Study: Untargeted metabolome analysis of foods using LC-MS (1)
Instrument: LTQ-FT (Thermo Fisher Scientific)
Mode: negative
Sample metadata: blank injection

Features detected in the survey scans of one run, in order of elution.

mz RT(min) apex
475.209 83.42 9.9e2
422.262 83.42 6.9e2
273.205 83.42 6.9e2
429.130 83.42 6.4e2
368.290 83.42 5.5e2
552.423 83.47 1.1e3
789.182 83.47 9.2e2
241.179 83.47 7.0e2
314.239 83.47 5.1e2
443.220 83.53 1.7e3
271.226 83.58 1.2e3
439.215 83.58 1.1e3
329.231 83.58 1.1e3
460.347 83.58 7.9e2
552.413 83.64 1.3e3
424.935 83.64 9.3e2
354.216 83.64 5.6e2
1381.003 83.69 1.1e3
312.169 83.69 7.6e2
359.259 83.74 1.1e3
297.151 83.74 8.6e2
445.217 83.74 5.8e2
243.195 83.80 9.9e2
327.215 83.80 9.0e2
460.365 83.85 8.2e2
789.195 83.90 2.1e3
424.961 83.90 1.6e3
460.373 83.90 1.2e3
920.720 83.90 1.1e3
1353.980 83.90 1.1e3
502.226 83.90 1.1e3
1348.902 83.90 1.1e3
1343.864 83.90 1.0e3
613.842 83.90 9.2e2
482.422 83.90 7.9e2
424.969 83.90 7.2e2
516.229 83.90 7.1e2
752.552 83.90 5.9e2
480.810 83.95 7.0e2
449.939 83.95 5.5e2
520.084 83.95 5.5e2
613.812 84.00 1.7e3
241.180 84.00 6.7e2
407.279 84.00 6.1e2
602.127 84.00 5.8e2
339.197 84.06 1.3e3
518.087 84.06 6.9e2
422.262 84.06 5.4e2
394.593 84.11 1.7e3
516.723 84.11 5.2e2
424.947 84.16 1.9e3
552.131 84.16 1.3e3
570.155 84.16 7.2e2
312.170 84.16 5.6e2
832.398 84.16 5.3e2
394.598 84.21 2.0e3
502.213 84.21 1.6e3
460.358 84.21 1.5e3
520.209 84.21 1.1e3
358.243 84.21 5.5e2
518.585 84.21 5.4e2
789.151 84.26 2.0e3
1088.772 84.26 2.0e3
621.141 84.26 1.8e3
552.415 84.26 1.4e3
520.460 84.26 1.1e3
517.343 84.26 1.0e3
747.860 84.26 8.4e2
750.981 84.26 8.1e2
609.531 84.26 7.4e2
565.602 84.26 7.2e2
563.536 84.26 7.1e2
957.117 84.26 6.8e2
804.455 84.26 6.6e2
611.948 84.26 6.6e2
518.336 84.26 6.2e2
518.212 84.26 5.9e2
448.537 84.26 5.8e2
570.192 84.31 1.6e3
620.173 84.31 1.1e3
1078.745 84.31 9.9e2
560.163 84.31 7.9e2
368.290 84.31 7.4e2
422.793 84.31 6.4e2
492.121 84.31 6.4e2
670.707 84.31 6.2e2
804.419 84.31 5.6e2
614.036 84.31 5.4e2
516.848 84.31 5.4e2
550.135 84.36 2.0e3
502.220 84.36 1.2e3
854.474 84.36 1.2e3
794.427 84.36 8.3e2
519.708 84.36 7.8e2
490.124 84.36 7.7e2
524.187 84.36 7.6e2
460.363 84.36 7.0e2
844.445 84.36 6.7e2
454.148 84.36 6.4e2
514.158 84.36 6.0e2
559.014 84.36 5.5e2
500.117 84.36 5.3e2
564.124 84.36 5.2e2
424.955 84.41 1.7e3
841.120 84.41 1.6e3
560.755 84.41 1.4e3
517.963 84.41 1.0e3
830.403 84.41 7.9e2
518.710 84.41 7.4e2
518.959 84.41 7.1e2
1366.943 84.41 6.5e2
542.197 84.41 6.0e2
616.842 84.41 5.9e2
480.703 84.41 5.6e2
450.784 84.41 5.6e2
392.973 84.46 8.7e2
876.370 84.46 7.2e2
327.215 84.46 7.1e2
837.207 84.46 6.6e2
343.228 84.51 1.3e3
341.249 84.57 1.5e3
303.215 84.57 6.5e2
385.202 84.57 5.4e2
613.793 84.68 2.1e3
789.154 84.68 1.6e3
339.197 84.68 1.6e3
552.416 84.68 1.4e3
424.938 84.68 1.2e3
1104.799 84.68 8.6e2
460.349 84.68 8.2e2
502.198 84.68 7.2e2
267.231 84.68 6.2e2
251.070 84.73 2.1e3
223.206 84.78 5.6e2
253.252 84.78 5.4e2
538.090 84.78 5.2e2
789.131 84.84 2.0e3
277.143 84.84 1.9e3
394.575 84.84 1.4e3
552.131 84.84 9.2e2
368.269 84.84 6.9e2
479.848 84.84 6.8e2
596.103 84.84 5.7e2
620.136 84.84 5.3e2
413.227 84.84 5.2e2
424.927 84.89 1.6e3
552.407 84.89 1.5e3
1104.771 84.89 8.6e2
431.237 84.89 5.6e2
389.233 84.95 1.4e3
312.170 84.95 7.0e2
339.197 85.06 1.7e3
789.186 85.06 1.7e3
375.254 85.06 1.6e3
536.093 85.06 5.2e2
358.247 85.11 1.4e3
1380.979 85.11 1.0e3
392.973 85.11 5.6e2
690.515 85.16 2.1e3
613.796 85.16 2.0e3
411.230 85.16 1.3e3
285.027 85.16 5.2e2
371.223 85.22 1.6e3
311.221 85.22 1.4e3
225.185 85.22 5.5e2
613.823 85.27 7.3e2
552.428 85.33 1.3e3
613.813 85.38 2.0e3
789.179 85.38 1.6e3
460.366 85.38 8.7e2
1104.829 85.38 7.8e2
285.205 85.44 5.4e2
552.409 85.49 1.6e3
424.932 85.49 1.4e3
394.581 85.49 1.3e3
460.340 85.49 1.1e3
502.190 85.49 8.8e2
1104.782 85.49 7.3e2
368.276 85.49 6.4e2
789.144 85.54 1.9e3
1380.958 85.54 1.2e3
1282.941 85.54 5.7e2
271.226 85.60 1.3e3
613.805 85.65 2.1e3
424.947 85.65 1.2e3
273.205 85.65 5.6e2
789.164 85.71 1.6e3
424.943 85.71 7.7e2
690.516 85.77 2.1e3
552.418 85.77 1.3e3
422.262 85.77 5.9e2
470.238 85.77 5.7e2
424.940 85.82 1.1e3
460.350 85.82 8.3e2
359.259 85.87 1.6e3
325.218 85.87 1.1e3
354.216 85.87 5.5e2
953.737 85.87 5.4e2
331.247 85.93 2.0e3
285.027 85.98 5.3e2
